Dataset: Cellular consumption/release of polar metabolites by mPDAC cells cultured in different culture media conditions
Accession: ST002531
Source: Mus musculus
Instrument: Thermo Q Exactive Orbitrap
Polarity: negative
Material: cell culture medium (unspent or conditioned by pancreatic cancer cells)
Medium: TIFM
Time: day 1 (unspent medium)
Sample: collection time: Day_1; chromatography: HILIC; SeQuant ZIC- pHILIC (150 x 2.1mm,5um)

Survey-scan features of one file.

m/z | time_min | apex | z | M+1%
365.970 | 6.05 | 6.6e4 | - | -
156.965 | 6.05 | 6.4e4 | - | -
258.923 | 6.05 | 6.0e4 | - | -
272.991 | 6.05 | 3.6e4 | - | -
447.954 | 6.05 | 3.4e4 | - | -
366.966 | 6.07 | 1.9e5 | 1 | 22
76.971 | 6.07 | 1.8e5 | - | -
287.992 | 6.07 | 9.7e4 | - | -
444.945 | 6.07 | 7.1e4 | 1 | 33
89.003 | 6.07 | 4.7e4 | - | -
292.998 | 6.07 | 3.5e4 | - | -
237.007 | 6.07 | 3.3e4 | - | -
368.980 | 6.07 | 3.3e4 | - | -
290.985 | 6.07 | 3.0e4 | - | -
347.959 | 6.07 | 2.6e4 | - | -
382.033 | 6.07 | 2.4e4 | - | -
291.998 | 6.09 | 2.4e5 | - | -
273.988 | 6.09 | 1.5e5 | - | -
369.977 | 6.09 | 1.1e5 | 1 | 28
348.956 | 6.09 | 8.0e4 | - | -
423.933 | 6.09 | 6.6e4 | - | -
207.079 | 6.09 | 5.5e4 | - | -
205.073 | 6.09 | 4.9e4 | - | -
271.977 | 6.09 | 4.6e4 | - | -
159.541 | 6.09 | 3.9e4 | - | -
217.113 | 6.09 | 3.7e4 | - | -
274.987 | 6.09 | 2.7e4 | - | -
130.093 | 6.11 | 1.2e5 | - | -
92.025 | 6.11 | 9.2e4 | - | -
190.060 | 6.11 | 8.3e4 | - | -
188.418 | 6.11 | 5.6e4 | - | -
226.077 | 6.11 | 5.5e4 | - | -
71.014 | 6.11 | 4.8e4 | - | -
210.014 | 6.11 | 3.7e4 | - | -
74.218 | 6.11 | 3.0e4 | - | -
85.251 | 6.11 | 2.7e4 | - | -
92.043 | 6.13 | 1.1e5 | - | -
423.940 | 6.13 | 8.0e4 | - | -
291.002 | 6.13 | 7.2e4 | - | -
289.988 | 6.13 | 5.5e4 | - | -
553.708 | 6.13 | 5.1e4 | - | -
216.296 | 6.13 | 3.5e4 | - | -
250.852 | 6.13 | 3.4e4 | - | -
668.548 | 6.13 | 3.2e4 | - | -
232.614 | 6.13 | 3.0e4 | - | -
245.159 | 6.13 | 2.9e4 | - | -
320.560 | 6.13 | 2.8e4 | - | -
87.009 | 6.15 | 9.7e4 | - | -
89.012 | 6.15 | 8.0e4 | - | -
637.937 | 6.15 | 6.2e4 | - | -
85.013 | 6.15 | 4.3e4 | - | -
271.320 | 6.15 | 3.9e4 | - | -
107.594 | 6.15 | 3.1e4 | - | -
128.692 | 6.15 | 3.0e4 | - | -
167.026 | 6.15 | 3.0e4 | - | -
176.458 | 6.15 | 2.8e4 | - | -
74.220 | 6.15 | 2.4e4 | - | -
136.108 | 6.17 | 1.2e5 | - | -
159.483 | 6.17 | 9.9e4 | - | -
131.085 | 6.17 | 8.1e4 | - | -
166.959 | 6.17 | 5.8e4 | - | -
662.404 | 6.17 | 5.6e4 | - | -
93.039 | 6.17 | 5.3e4 | - | -
294.401 | 6.17 | 5.0e4 | - | -
464.191 | 6.17 | 4.0e4 | - | -
301.904 | 6.17 | 3.9e4 | - | -
85.201 | 6.17 | 3.6e4 | - | -
146.693 | 6.17 | 3.4e4 | - | -
184.704 | 6.17 | 3.4e4 | - | -
138.028 | 6.17 | 3.3e4 | - | -
73.602 | 6.17 | 3.1e4 | - | -
73.909 | 6.17 | 2.3e4 | - | -
118.032 | 6.19 | 2.2e5 | - | -
130.083 | 6.19 | 2.0e5 | - | -
130.082 | 6.19 | 1.3e5 | - | -
423.926 | 6.19 | 7.7e4 | - | -
132.036 | 6.19 | 7.7e4 | - | -
220.011 | 6.19 | 5.2e4 | - | -
350.359 | 6.19 | 5.2e4 | - | -
135.046 | 6.19 | 4.3e4 | - | -
523.372 | 6.19 | 4.3e4 | - | -
586.766 | 6.19 | 4.0e4 | - | -
205.875 | 6.19 | 3.8e4 | - | -
133.056 | 6.19 | 3.7e4 | - | -
204.069 | 6.19 | 3.7e4 | - | -
287.175 | 6.19 | 3.7e4 | - | -
136.087 | 6.19 | 3.5e4 | - | -
168.752 | 6.19 | 3.4e4 | - | -
197.527 | 6.19 | 3.4e4 | - | -
687.967 | 6.19 | 3.2e4 | - | -
87.046 | 6.19 | 3.2e4 | - | -
74.215 | 6.19 | 2.9e4 | - | -
158.588 | 6.19 | 2.8e4 | - | -
79.106 | 6.19 | 2.3e4 | - | -
306.060 | 6.21 | 2.3e5 | - | -
114.025 | 6.21 | 8.3e4 | - | -
159.426 | 6.21 | 5.0e4 | - | -
250.850 | 6.21 | 4.4e4 | - | -
165.603 | 6.21 | 3.8e4 | - | -
211.733 | 6.21 | 3.5e4 | - | -
195.068 | 6.21 | 3.4e4 | - | -
149.316 | 6.21 | 3.1e4 | - | -
173.091 | 6.21 | 3.0e4 | - | -
360.121 | 6.21 | 2.9e4 | - | -
638.231 | 6.21 | 2.8e4 | - | -
115.964 | 6.21 | 2.8e4 | - | -
74.210 | 6.21 | 2.6e4 | - | -
133.032 | 6.23 | 2.5e5 | - | -
211.010 | 6.23 | 1.3e5 | - | -
300.122 | 6.23 | 8.7e4 | - | -
214.021 | 6.23 | 7.6e4 | - | -
117.035 | 6.23 | 5.9e4 | - | -
196.010 | 6.23 | 5.2e4 | - | -
865.185 | 6.23 | 5.2e4 | - | -
130.074 | 6.23 | 5.2e4 | - | -
159.541 | 6.23 | 4.7e4 | - | -
130.100 | 6.23 | 4.2e4 | - | -
256.743 | 6.23 | 3.9e4 | - | -
109.795 | 6.23 | 3.4e4 | - | -
115.973 | 6.23 | 3.3e4 | - | -
162.539 | 6.23 | 3.1e4 | - | -
119.313 | 6.23 | 3.1e4 | - | -
83.431 | 6.23 | 3.1e4 | - | -
85.198 | 6.23 | 2.9e4 | - | -
80.141 | 6.23 | 2.9e4 | - | -
237.871 | 6.23 | 2.8e4 | - | -
152.924 | 6.23 | 2.8e4 | - | -
74.843 | 6.23 | 2.7e4 | - | -
227.529 | 6.23 | 2.7e4 | - | -
71.795 | 6.23 | 2.6e4 | - | -
89.018 | 6.24 | 2.1e5 | - | -
136.042 | 6.24 | 1.3e5 | - | -
130.094 | 6.24 | 1.1e5 | - | -
190.062 | 6.24 | 1.1e5 | - | -
423.970 | 6.24 | 9.6e4 | - | -
170.041 | 6.24 | 8.3e4 | - | -
86.161 | 6.24 | 5.6e4 | - | -
201.059 | 6.24 | 5.3e4 | - | -
179.058 | 6.24 | 5.2e4 | - | -
340.993 | 6.24 | 4.9e4 | - | -
753.660 | 6.24 | 4.4e4 | - | -
188.432 | 6.24 | 4.2e4 | - | -
92.471 | 6.24 | 4.1e4 | - | -
192.244 | 6.24 | 4.0e4 | - | -
154.089 | 6.24 | 3.6e4 | - | -
662.390 | 6.24 | 3.5e4 | - | -
185.966 | 6.24 | 3.1e4 | - | -
264.921 | 6.24 | 2.9e4 | - | -
197.528 | 6.24 | 2.6e4 | - | -
92.043 | 6.26 | 2.4e5 | - | -
92.026 | 6.26 | 1.7e5 | - | -
92.031 | 6.26 | 1.6e5 | - | -
182.068 | 6.26 | 6.3e4 | - | -
92.023 | 6.26 | 5.9e4 | - | -
90.019 | 6.26 | 5.7e4 | - | -
662.410 | 6.26 | 5.5e4 | - | -
334.988 | 6.26 | 5.0e4 | - | -
586.755 | 6.26 | 4.0e4 | - | -
307.064 | 6.26 | 3.5e4 | - | -
224.248 | 6.26 | 3.5e4 | - | -
340.997 | 6.26 | 3.3e4 | - | -
125.902 | 6.26 | 3.2e4 | - | -
221.007 | 6.26 | 3.2e4 | - | -
87.010 | 6.28 | 9.9e4 | - | -
89.014 | 6.28 | 9.1e4 | - | -
637.915 | 6.28 | 7.3e4 | - | -
92.047 | 6.28 | 5.7e4 | - | -
96.986 | 6.28 | 5.2e4 | - | -
159.423 | 6.28 | 4.7e4 | - | -
74.231 | 6.28 | 2.4e4 | - | -
74.233 | 6.28 | 2.4e4 | - | -
81.553 | 6.28 | 2.2e4 | - | -
76.971 | 6.30 | 1.7e5 | - | -
85.251 | 6.30 | 2.8e4 | - | -
73.030 | 6.30 | 2.6e4 | - | -
89.034 | 6.32 | 2.0e5 | - | -
357.941 | 6.32 | 3.2e4 | - | -
85.005 | 6.32 | 2.4e4 | - | -
227.034 | 6.34 | 6.4e4 | - | -
150.922 | 6.34 | 3.4e4 | - | -
196.905 | 6.34 | 3.1e4 | - | -
128.998 | 6.34 | 2.8e4 | - | -
115.922 | 6.34 | 2.0e4 | - | -
124.985 | 6.36 | 9.5e4 | - | -
159.479 | 6.36 | 6.0e4 | - | -
161.915 | 6.36 | 4.7e4 | - | -
157.125 | 6.36 | 2.7e4 | - | -
143.036 | 6.36 | 2.3e4 | - | -
145.972 | 6.36 | 2.3e4 | - | -
243.901 | 6.38 | 5.8e4 | - | -
245.896 | 6.38 | 1.9e4 | - | -
76.971 | 6.40 | 1.5e5 | - | -
209.951 | 6.40 | 1.2e5 | - | -
277.966 | 6.40 | 5.4e4 | - | -
254.884 | 6.40 | 3.4e4 | - | -
139.977 | 6.40 | 2.7e4 | - | -
264.111 | 6.42 | 1.4e5 | - | -
160.099 | 6.42 | 1.2e5 | - | -
158.120 | 6.42 | 9.4e4 | - | -
118.993 | 6.42 | 4.3e4 | - | -
157.978 | 6.42 | 4.1e4 | - | -
202.110 | 6.44 | 1.1e5 | - | -
204.089 | 6.44 | 7.0e4 | - | -
192.913 | 6.44 | 4.3e4 | - | -
295.923 | 6.44 | 4.2e4 | - | -
553.699 | 6.44 | 2.1e4 | - | -
152.920 | 6.44 | 1.9e4 | - | -
101.982 | 6.46 | 4.7e4 | - | -
348.094 | 6.46 | 3.8e4 | - | -
147.964 | 6.46 | 2.3e4 | - | -
220.121 | 6.46 | 2.1e4 | - | -
314.933 | 6.48 | 6.3e4 | - | -
165.080 | 6.50 | 2.7e4 | - | -
237.952 | 6.52 | 2.1e5 | - | -
91.041 | 6.52 | 3.2e4 | - | -
315.930 | 6.54 | 4.1e4 | - | -
154.948 | 6.54 | 3.0e4 | - | -
325.970 | 6.54 | 2.3e4 | - | -
356.174 | 6.56 | 3.3e4 | - | -
277.934 | 6.56 | 2.1e4 | - | -
637.911 | 6.58 | 2.6e4 | - | -
76.971 | 6.60 | 1.7e5 | - | -
136.108 | 6.60 | 1.1e5 | - | -
153.007 | 6.60 | 3.9e4 | - | -
138.972 | 6.60 | 3.4e4 | - | -
81.046 | 6.60 | 2.2e4 | - | -
304.055 | 6.62 | 4.6e4 | - | -
131.085 | 6.62 | 3.9e4 | - | -
179.069 | 6.62 | 2.6e4 | - | -
226.077 | 6.62 | 2.5e4 | - | -
137.992 | 6.62 | 2.5e4 | - | -
423.979 | 6.62 | 2.2e4 | - | -
334.992 | 6.62 | 2.0e4 | - | -
340.050 | 6.62 | 1.9e4 | - | -
240.145 | 6.62 | 1.9e4 | - | -
130.084 | 6.64 | 9.9e4 | - | -
149.996 | 6.64 | 2.8e4 | - | -
355.190 | 6.64 | 2.5e4 | - | -
130.104 | 6.64 | 2.2e4 | - | -
188.976 | 6.66 | 2.4e4 | - | -
152.003 | 6.68 | 2.5e5 | - | -
166.083 | 6.68 | 9.0e4 | - | -
134.083 | 6.68 | 6.0e4 | - | -
155.007 | 6.68 | 5.0e4 | - | -
388.143 | 6.68 | 2.3e4 | - | -
212.061 | 6.68 | 2.1e4 | - | -
523.374 | 6.68 | 2.0e4 | - | -
334.060 | 6.70 | 9.4e4 | - | -
384.156 | 6.70 | 8.5e4 | 1 | 25
94.978 | 6.70 | 6.0e4 | - | -
139.027 | 6.70 | 4.2e4 | - | -
351.059 | 6.70 | 3.3e4 | - | -
268.072 | 6.70 | 3.0e4 | - | -
127.898 | 6.70 | 2.5e4 | - | -
468.138 | 6.70 | 2.2e4 | - | -
270.067 | 6.72 | 3.6e4 | - | -
406.138 | 6.72 | 3.2e4 | - | -
753.654 | 6.72 | 2.3e4 | - | -
372.083 | 6.72 | 2.3e4 | - | -
288.988 | 6.72 | 1.9e4 | - | -
139.020 | 6.74 | 1.1e5 | - | -
662.394 | 6.74 | 2.3e4 | - | -
126.906 | 6.76 | 1.4e5 | - | -
289.058 | 6.76 | 3.7e4 | - | -
121.031 | 6.76 | 2.3e4 | - | -
159.424 | 6.76 | 2.0e4 | - | -
220.938 | 6.76 | 1.9e4 | - | -
535.158 | 6.78 | 2.5e4 | - | -
325.970 | 6.78 | 2.3e4 | - | -
753.677 | 6.78 | 2.1e4 | - | -
116.036 | 6.80 | 1.5e5 | - | -
423.944 | 6.80 | 4.2e4 | - | -
115.005 | 6.80 | 3.9e4 | - | -
149.044 | 6.80 | 2.5e4 | - | -
140.920 | 6.80 | 2.0e4 | - | -
76.971 | 6.82 | 1.7e5 | - | -
133.047 | 6.82 | 4.8e4 | - | -
162.079 | 6.82 | 2.8e4 | - | -
196.049 | 6.82 | 2.8e4 | - | -
334.964 | 6.82 | 2.5e4 | - | -
100.934 | 6.82 | 2.1e4 | - | -
148.038 | 6.84 | 3.6e4 | - | -
399.990 | 6.84 | 3.4e4 | - | -
300.873 | 6.84 | 2.0e4 | - | -
100.041 | 6.84 | 2.0e4 | - | -
132.050 | 6.86 | 2.3e5 | - | -
401.136 | 6.86 | 2.7e4 | - | -
239.061 | 6.86 | 2.7e4 | - | -
188.038 | 6.86 | 2.2e4 | - | -
244.034 | 6.88 | 5.2e4 | - | -
113.025 | 6.88 | 2.1e4 | - | -
377.051 | 6.90 | 7.5e4 | 1 | 17
153.062 | 6.90 | 6.5e4 | - | -
225.066 | 6.92 | 6.4e4 | - | -
86.000 | 6.92 | 3.8e4 | - | -
94.989 | 6.92 | 2.4e4 | - | -
74.025 | 6.92 | 2.2e4 | - | -
133.048 | 6.94 | 8.7e4 | - | -
128.031 | 6.96 | 8.9e4 | - | -
148.039 | 6.96 | 3.3e4 | - | -
270.891 | 6.96 | 2.8e4 | - | -
94.990 | 6.96 | 2.6e4 | - | -
131.011 | 6.96 | 2.1e4 | - | -
265.059 | 6.96 | 2.0e4 | - | -
145.052 | 6.96 | 1.9e4 | - | -
275.937 | 6.98 | 2.2e4 | - | -
227.131 | 6.98 | 2.2e4 | - | -
332.862 | 6.98 | 2.0e4 | - | -
94.984 | 7.00 | 4.1e4 | - | -
197.960 | 7.00 | 3.5e4 | - | -
485.137 | 7.00 | 2.1e4 | - | -
553.750 | 7.02 | 2.6e4 | - | -
133.031 | 7.02 | 2.6e4 | - | -
233.976 | 7.04 | 2.5e4 | - | -
128.031 | 7.06 | 1.2e5 | - | -
94.985 | 7.06 | 3.6e4 | - | -
188.418 | 7.06 | 2.4e4 | - | -
406.955 | 7.08 | 3.3e4 | - | -
115.922 | 7.08 | 2.0e4 | - | -
160.028 | 7.10 | 2.0e5 | - | -
328.978 | 7.10 | 1.6e5 | - | -
133.068 | 7.10 | 7.7e4 | - | -
128.051 | 7.10 | 5.8e4 | - | -
133.036 | 7.10 | 4.0e4 | - | -
385.997 | 7.10 | 3.2e4 | - | -
128.047 | 7.10 | 3.0e4 | - | -
156.068 | 7.10 | 2.3e4 | - | -
335.905 | 7.10 | 2.3e4 | - | -
224.025 | 7.12 | 5.4e4 | - | -
128.044 | 7.12 | 3.3e4 | - | -
128.040 | 7.14 | 1.0e5 | - | -
133.033 | 7.14 | 3.0e4 | - | -
263.100 | 7.14 | 2.1e4 | - | -
340.971 | 7.14 | 2.0e4 | - | -
304.000 | 7.16 | 9.0e4 | - | -
115.034 | 7.16 | 4.8e4 | - | -
150.018 | 7.16 | 4.3e4 | - | -
753.662 | 7.16 | 3.3e4 | - | -
128.018 | 7.16 | 2.2e4 | - | -
523.371 | 7.16 | 2.1e4 | - | -
230.969 | 7.16 | 2.1e4 | - | -
128.041 | 7.18 | 1.7e5 | - | -
309.016 | 7.18 | 1.5e5 | - | -
303.003 | 7.18 | 1.2e5 | 1 | 26
228.972 | 7.18 | 6.6e4 | - | -
232.979 | 7.18 | 6.0e4 | - | -
156.008 | 7.18 | 2.3e4 | - | -
90.019 | 7.18 | 2.3e4 | - | -
257.080 | 7.20 | 1.1e5 | 1 | 22
134.050 | 7.20 | 1.0e5 | - | -
306.016 | 7.20 | 6.6e4 | - | -
637.935 | 7.20 | 3.9e4 | - | -
196.912 | 7.20 | 2.9e4 | - | -
423.950 | 7.20 | 2.6e4 | - | -
217.036 | 7.20 | 2.6e4 | - | -
107.017 | 7.20 | 2.3e4 | - | -
178.967 | 7.20 | 2.1e4 | - | -
229.042 | 7.22 | 9.3e4 | - | -
155.035 | 7.22 | 7.2e4 | - | -
129.034 | 7.22 | 7.2e4 | - | -
79.031 | 7.22 | 4.6e4 | - | -
196.024 | 7.22 | 4.6e4 | - | -
131.046 | 7.22 | 4.0e4 | - | -
227.962 | 7.22 | 3.7e4 | - | -
137.941 | 7.22 | 3.5e4 | - | -
279.062 | 7.22 | 2.2e4 | - | -
223.023 | 7.22 | 2.2e4 | - | -
195.028 | 7.22 | 2.0e4 | - | -
267.113 | 7.24 | 2.4e5 | - | -
308.019 | 7.24 | 2.1e5 | 1 | 16
133.048 | 7.24 | 2.1e5 | - | -
133.039 | 7.24 | 1.1e5 | - | -
138.371 | 7.24 | 3.8e4 | - | -
289.096 | 7.24 | 3.0e4 | - | -
261.000 | 7.24 | 2.6e4 | - | -
386.994 | 7.24 | 2.5e4 | - | -
242.963 | 7.24 | 2.4e4 | - | -
662.408 | 7.24 | 2.2e4 | - | -
159.540 | 7.24 | 2.1e4 | - | -
384.998 | 7.26 | 2.1e5 | - | -
133.059 | 7.26 | 1.6e5 | - | -
288.086 | 7.26 | 1.1e5 | - | -
133.060 | 7.26 | 7.1e4 | - | -
201.041 | 7.26 | 5.3e4 | - | -
121.005 | 7.26 | 4.9e4 | - | -
133.070 | 7.26 | 3.8e4 | - | -
133.041 | 7.26 | 3.7e4 | - | -
284.079 | 7.26 | 3.5e4 | - | -
80.975 | 7.26 | 3.3e4 | - | -
112.024 | 7.26 | 2.6e4 | - | -
350.361 | 7.26 | 2.4e4 | - | -
523.381 | 7.26 | 2.3e4 | - | -
361.970 | 7.26 | 2.3e4 | - | -
294.400 | 7.26 | 2.2e4 | - | -
457.959 | 7.26 | 2.0e4 | - | -
379.981 | 7.28 | 1.4e5 | 1 | 21
201.115 | 7.28 | 8.8e4 | - | -
90.996 | 7.28 | 2.6e4 | - | -
91.012 | 7.28 | 2.1e4 | - | -
128.042 | 7.30 | 7.8e4 | - | -
